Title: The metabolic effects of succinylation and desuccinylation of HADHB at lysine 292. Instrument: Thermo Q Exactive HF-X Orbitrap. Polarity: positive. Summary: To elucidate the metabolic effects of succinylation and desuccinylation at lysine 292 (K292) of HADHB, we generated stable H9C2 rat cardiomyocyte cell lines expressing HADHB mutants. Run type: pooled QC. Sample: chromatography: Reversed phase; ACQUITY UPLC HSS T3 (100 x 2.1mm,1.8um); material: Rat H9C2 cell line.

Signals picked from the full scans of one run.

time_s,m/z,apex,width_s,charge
302,218.9846,7.7e5,61,-
303,588.2572,1.8e6,3,-
303,197.1534,1.2e6,29,-
303,310.1138,1.1e6,90,-
303,659.6711,9.2e5,9,-
303,612.1812,8.3e5,24,-
303,207.1383,8.2e5,39,-
303,241.1043,9.0e6,13,1
303,135.0808,1.8e6,13,-
303,225.1485,8.8e5,40,-
303,228.1595,8.1e5,6,-
304,167.9933,6.1e6,4,-
304,145.0648,4.8e6,6,-
304,163.0750,3.8e6,5,-
304,262.2371,2.5e6,10,-
304,359.2365,2.0e6,6,-
304,229.1439,1.8e6,7,-
304,901.4653,1.2e6,6,-
304,901.2178,1.1e6,7,-
304,165.1275,7.3e5,27,-
305,183.9884,2.2e6,5,-
305,318.1739,1.9e6,5,-
305,334.2947,9.7e5,8,-
305,257.0785,7.5e5,11,-
306,101.0601,1.0e7,15,1
306,236.1491,3.7e6,10,-
306,219.1223,1.7e6,15,-
306,141.1273,1.0e6,10,-
306,786.5934,1.0e6,10,-
306,156.1384,8.6e5,25,-
306,244.2270,8.1e5,8,-
306,779.5130,7.7e5,7,-
306,388.2252,6.8e6,5,1
306,269.1565,4.1e6,4,-
306,350.1586,2.0e6,4,-
306,636.2767,1.5e6,5,-
306,492.2365,1.4e6,3,-
306,347.1641,1.3e6,7,-
306,209.0801,9.2e5,4,-
307,526.2553,4.4e6,4,1
307,119.0859,3.1e6,7,-
307,83.0651,1.1e6,7,-
307,398.2739,9.2e5,4,-
307,352.1225,7.9e5,17,-
307,115.9645,7.4e5,32,-
308,295.1106,1.9e6,4,-
308,524.3685,1.3e6,13,-
308,83.0663,1.1e6,10,-
309,221.1540,9.5e6,5,1
309,198.0868,1.0e6,5,-
309,109.1015,5.9e6,6,-
309,300.2900,2.4e6,8,-
309,572.2113,1.0e6,8,-
309,136.1122,8.7e5,81,-
309,96.9224,8.5e5,71,-
309,274.0917,7.8e5,36,-
310,237.1486,2.7e6,7,-
310,219.1743,2.2e6,13,-
310,255.1578,2.0e6,8,-
310,510.1931,1.5e6,4,-
310,364.1763,1.4e6,3,-
310,104.0306,1.1e6,113,-
310,272.1850,9.7e5,5,-
310,183.1017,8.3e5,39,-
310,442.3004,8.1e5,4,-
310,175.1483,7.4e5,7,-
311,180.1746,1.0e7,5,-
311,181.0280,8.4e6,280,-
311,181.1585,3.5e6,5,-
311,163.1478,3.3e6,5,-
311,245.1743,3.1e6,4,-
311,208.1694,3.0e6,4,-
311,209.1531,2.7e6,6,-
311,227.1655,2.2e6,5,-
311,277.1420,2.1e6,5,-
311,124.1120,1.9e6,3,-
311,138.1280,1.7e6,4,-
311,219.1378,1.3e6,5,-
311,173.1328,1.3e6,3,-
311,191.1428,1.1e6,8,-
311,123.0494,1.0e6,15,-
311,341.1364,9.4e5,4,-
311,112.8959,9.2e5,111,-
311,111.0441,8.8e5,8,-
311,206.1355,8.4e5,10,-
311,294.1879,7.9e5,7,-
311,284.9720,7.8e5,32,-
312,80.0500,9.2e6,42,-
312,295.0205,2.0e6,4,-
312,611.1824,1.3e6,61,-
312,93.0703,8.7e5,55,-
312,316.2118,7.9e5,4,-
312,784.5841,7.8e5,6,-
312,123.0808,5.8e6,9,-
312,188.1071,2.8e6,3,-
312,338.1430,2.7e6,8,-
312,174.0918,1.8e6,4,-
312,381.1463,1.2e6,4,-
312,337.1905,1.1e6,7,-
312,328.1758,1.1e6,15,-
312,724.5230,8.9e5,11,-
312,128.1075,7.6e5,8,-
313,592.2197,1.4e6,8,-
313,381.2540,8.3e5,4,-
313,308.2787,8.1e5,34,-
314,109.5217,3.3e6,188,-
314,83.0666,1.1e6,12,-
314,258.2060,1.0e6,14,-
314,171.1171,9.5e5,4,-
314,563.9121,8.6e5,11,-
314,648.2094,7.5e5,4,-
315,452.1900,3.5e6,3,-
315,216.1597,3.5e6,4,-
315,235.1307,2.2e6,6,-
315,260.1681,1.8e6,4,-
315,759.5662,8.7e5,5,-
315,233.1536,7.9e5,5,-
315,560.2443,7.9e6,4,-
315,230.1752,3.4e6,5,-
315,213.1488,2.9e6,5,-
315,137.0961,1.8e6,7,-
316,761.5840,1.8e6,16,-
317,195.0650,3.1e6,9,-
317,294.1740,1.5e6,4,-
317,731.6084,1.2e6,6,-
318,232.1900,5.3e6,5,-
318,219.1012,3.3e6,4,-
318,346.2041,1.6e6,7,-
318,253.1619,9.6e5,7,-
318,340.1947,5.4e6,13,1
318,184.1693,1.7e6,4,-
318,759.8354,1.1e6,7,-
318,151.0755,8.1e5,10,-
319,230.2110,1.4e6,4,-
319,180.1019,1.4e6,3,-
319,277.1275,1.2e6,5,-
319,851.5276,8.5e5,4,-
320,137.1323,3.0e6,5,-
320,307.2472,1.4e6,13,-
320,151.1482,1.2e6,7,-
320,813.5056,9.8e5,11,-
321,802.3718,1.4e6,4,-
321,169.1588,8.3e5,5,-
321,292.1544,6.9e6,4,1
321,524.2083,6.8e6,4,1
321,214.1804,4.6e6,9,-
321,807.4994,1.4e6,7,-
321,147.0806,1.3e6,5,-
321,222.1123,8.8e5,10,-
322,269.1568,8.9e5,7,-
322,272.2220,8.6e5,4,-
323,261.1118,6.0e6,4,-
323,275.1271,2.5e6,4,-
323,490.2602,2.2e6,8,-
323,310.1647,1.7e6,9,-
323,286.9588,1.5e6,4,-
323,293.1391,1.5e6,5,-
323,247.1330,1.3e6,13,-
323,243.1017,1.3e6,4,-
323,284.9597,1.3e6,4,-
323,563.7109,8.9e5,15,-
323,315.1200,8.7e5,4,-
324,213.1427,9.6e6,10,2
324,306.1705,2.9e6,4,-
324,302.3058,1.9e6,10,-
324,111.5190,1.5e6,34,-
324,332.1886,1.1e6,10,-
324,707.5451,8.8e5,8,-
324,735.5655,8.4e5,5,-
324,313.1952,7.4e5,6,-
324,267.1598,3.2e6,8,-
324,233.1176,2.0e6,8,-
324,396.1486,1.7e6,4,-
324,301.0100,1.6e6,3,-
324,249.1483,9.6e5,15,-
324,243.2076,9.6e5,5,-
325,163.0749,7.6e6,5,-
325,145.0647,4.5e6,5,-
325,135.0807,3.6e6,5,-
325,133.0651,2.6e6,5,-
325,442.3376,9.7e5,5,-
325,117.0703,8.4e5,5,-
325,275.1427,7.6e5,5,-
326,425.2792,4.3e6,9,1
326,219.1011,2.7e6,4,-
326,289.2377,1.1e6,9,-
327,368.2999,3.2e6,10,1
327,177.1270,3.0e6,5,-
327,268.1529,2.3e6,4,-
327,342.1731,1.8e6,4,-
327,701.5626,9.9e5,6,-
327,282.1519,8.0e5,11,-
327,348.3114,2.2e6,8,1
327,431.2058,1.0e6,14,-
328,258.2214,5.3e6,11,1
328,345.1551,4.3e6,4,-
328,281.1391,1.4e6,4,-
328,430.3454,1.2e6,3,-
328,367.1373,1.2e6,4,-
328,113.0963,1.2e6,14,-
328,445.1854,9.7e5,4,-
328,191.1429,7.8e5,15,-
329,359.2877,7.1e6,4,1
329,276.2327,4.8e6,11,1
329,362.1817,2.6e6,4,-
329,395.3091,2.1e6,5,-
329,209.1531,2.0e6,11,-
329,372.1653,1.1e6,3,-
329,243.1589,1.1e6,7,-
330,168.1384,6.2e6,5,-
330,592.2197,2.7e6,4,-
330,224.0920,2.1e6,5,-
330,604.3261,1.9e6,14,-
330,261.2058,1.5e6,6,-
330,751.5513,7.8e5,8,-
330,230.1355,2.7e6,11,-
330,459.2639,9.4e5,10,-
330,702.5511,9.0e5,8,-
330,219.1378,7.8e5,9,-
331,361.1781,2.6e6,7,-
331,265.1784,8.3e5,5,-
332,412.3256,2.8e6,10,-
332,149.1324,1.4e6,16,-
332,354.2402,1.3e6,5,-
332,106.0656,1.0e6,85,-
332,269.1751,9.8e5,14,-
332,146.9804,9.4e5,13,-
332,96.0449,7.7e5,10,-
332,282.2791,7.6e5,5,-
332,205.1589,7.4e5,5,-
333,307.2469,1.7e6,4,-
333,258.2062,1.7e6,4,-
333,240.1962,1.6e6,5,-
333,207.1381,1.1e6,16,-
333,225.1854,1.0e6,9,-
333,328.1757,7.6e5,10,-
333,322.2580,5.5e6,10,1
333,305.2327,5.2e6,6,-
333,245.1173,3.0e6,4,-
333,327.2143,3.0e6,10,-
333,263.1278,2.9e6,4,-
333,275.1269,1.8e6,4,-
333,167.1433,1.2e6,29,-
333,605.3288,1.0e6,11,-
333,217.1219,9.4e5,5,-
333,456.3154,9.3e5,4,-
334,310.2167,8.0e6,10,-
334,338.1426,4.2e6,4,-
334,292.2069,3.9e6,10,-
334,311.2205,3.3e6,10,-
334,300.2896,2.7e6,18,-
334,293.2094,1.6e6,14,-
334,456.3523,1.4e6,11,-
334,183.0101,1.2e6,28,-
334,185.1538,1.1e6,15,-
334,164.0667,1.0e6,17,-
334,283.1888,9.1e5,8,-
335,223.0963,2.5e6,7,-
335,329.2314,2.4e6,5,-
335,239.1633,1.9e6,15,-
335,83.0669,1.2e6,10,-
335,230.6371,9.0e5,7,-
335,612.1812,8.6e5,12,-
336,166.1228,5.2e6,5,-
336,167.1064,1.9e6,6,-
336,366.2861,9.2e6,10,-
336,152.1068,4.7e6,5,-
336,333.2636,3.1e6,5,-
336,429.1880,2.6e6,4,-
336,129.0702,2.6e6,5,-
336,91.5051,2.2e6,73,-
336,150.0911,2.2e6,7,-
336,211.1232,2.1e6,5,-
336,351.2736,1.9e6,5,-
336,297.1339,1.5e6,6,-
336,253.1798,1.4e6,16,-
336,373.2557,1.2e6,18,-
336,675.5393,1.1e6,6,-
337,222.1696,6.6e6,7,-
337,113.0170,4.8e6,68,-
337,233.1045,4.8e6,5,-
337,200.9962,4.4e6,66,-
337,349.2583,4.0e6,10,-
337,158.9864,3.0e6,83,-
337,479.1876,1.9e6,7,-
337,123.0406,1.7e6,107,-
337,94.5463,1.6e6,78,-
337,80.9484,1.4e6,23,-
337,102.0665,1.1e6,12,-
337,115.9645,9.4e5,30,-
337,127.0755,9.1e5,10,-
338,786.4533,2.8e6,5,-
338,701.5529,2.0e6,18,-
338,99.5126,1.5e6,13,-
338,748.5194,1.3e6,9,-
338,132.0657,1.0e6,20,-
338,207.1742,8.7e5,19,-
339,257.2665,1.9e6,10,-
339,179.1433,1.8e6,13,-
339,268.9977,1.8e6,14,-
339,123.0499,1.1e6,37,-
339,79.9903,1.1e6,10,-
339,217.1584,9.0e5,17,-
339,115.0948,8.8e5,16,-
339,111.0396,9.0e6,210,-
339,84.0449,4.5e6,46,-
339,217.1438,3.1e6,3,-
339,296.2572,2.7e6,8,-
339,223.1700,2.3e6,7,-
339,393.2846,1.5e6,10,-
339,79.8244,1.3e6,13,-
339,744.5452,9.6e5,7,-
340,94.0456,9.3e6,149,-
340,221.1540,2.3e6,6,-
340,115.0868,1.9e6,127,-
340,198.0172,1.5e6,63,-
340,343.2869,1.2e6,9,-
340,102.0383,1.1e6,11,-
340,181.1588,1.1e6,13,-
340,111.5411,1.0e6,11,-
340,96.9223,8.6e5,12,-
341,256.2637,8.3e6,10,-
341,79.5733,5.7e6,10,-
341,274.2474,5.4e6,14,-
341,371.2401,2.8e6,4,-
341,181.0148,2.3e6,52,-
341,367.2884,2.0e6,11,-
341,656.7706,1.6e6,7,-
341,454.3360,1.4e6,7,-
341,370.3552,1.4e6,17,-
341,378.3222,1.0e6,4,-
341,153.0910,8.1e5,7,-
342,122.5475,8.1e6,110,-
342,340.2819,7.8e6,13,1
342,79.5762,3.9e6,11,-
342,285.2893,2.9e6,13,-
342,289.2376,1.3e6,13,-
342,90.5828,1.3e6,12,-
342,732.6190,1.2e6,10,-
342,313.2002,1.2e6,3,-
342,205.1588,1.1e6,9,-
342,310.1131,1.1e6,17,-
342,175.1116,1.0e6,8,-
342,519.1354,1.0e6,11,-
342,111.0437,1.0e6,5,-
342,503.2924,8.7e5,6,-
342,132.5313,7.5e6,61,-
342,111.5227,6.6e6,62,-
342,334.2943,5.0e6,8,-
342,75.0640,4.9e6,50,-
342,410.3104,4.3e6,10,-
342,750.5456,3.5e6,13,-
342,759.9821,2.3e6,8,-
342,759.8364,1.9e6,19,-
342,202.1805,1.8e6,7,-
342,400.7644,1.7e6,15,-
342,90.5796,1.7e6,11,-
342,79.8267,1.1e6,7,-
342,169.1222,8.7e5,16,-
343,156.9909,7.2e6,89,-
343,240.2323,5.7e6,4,-
343,322.0776,2.5e6,4,-
343,591.9800,1.3e6,10,-
343,244.1902,1.2e6,10,-
343,163.1244,1.1e6,9,-
343,215.9834,8.7e5,14,-
344,133.0651,1.6e6,7,-
344,120.9663,1.4e6,24,-
344,233.1174,1.3e6,10,-
344,133.0327,1.1e6,47,-
344,251.1273,1.1e6,8,-
344,99.0446,1.0e6,7,-
344,241.1044,9.7e5,11,-
344,104.0306,8.8e5,13,-
345,223.1155,6.8e6,5,-
345,322.2581,4.1e6,5,-
345,428.3354,3.9e6,8,1
345,293.1377,3.1e6,4,-
345,351.2725,2.9e6,3,-
345,327.2142,2.4e6,3,-
345,120.0256,2.4e6,39,-
345,141.9834,2.2e6,65,-
345,333.2635,2.0e6,4,-
345,328.1756,1.5e6,5,-
345,149.1324,1.4e6,17,-
345,235.1326,1.3e6,4,-
345,112.8960,1.2e6,22,-
345,110.0248,1.1e6,8,-
345,313.2738,8.5e5,14,-
345,111.5188,1.4e6,14,-
345,121.0234,1.4e6,22,-
345,472.3591,1.1e6,8,-
345,131.0533,9.9e5,13,-
345,191.1066,9.7e5,3,-
345,151.0614,8.8e5,10,-
345,227.1646,7.9e5,14,-
346,95.0861,1.0e7,10,-
346,89.5072,3.7e6,20,-
346,706.6052,3.1e6,7,-
346,81.0704,2.6e6,8,-
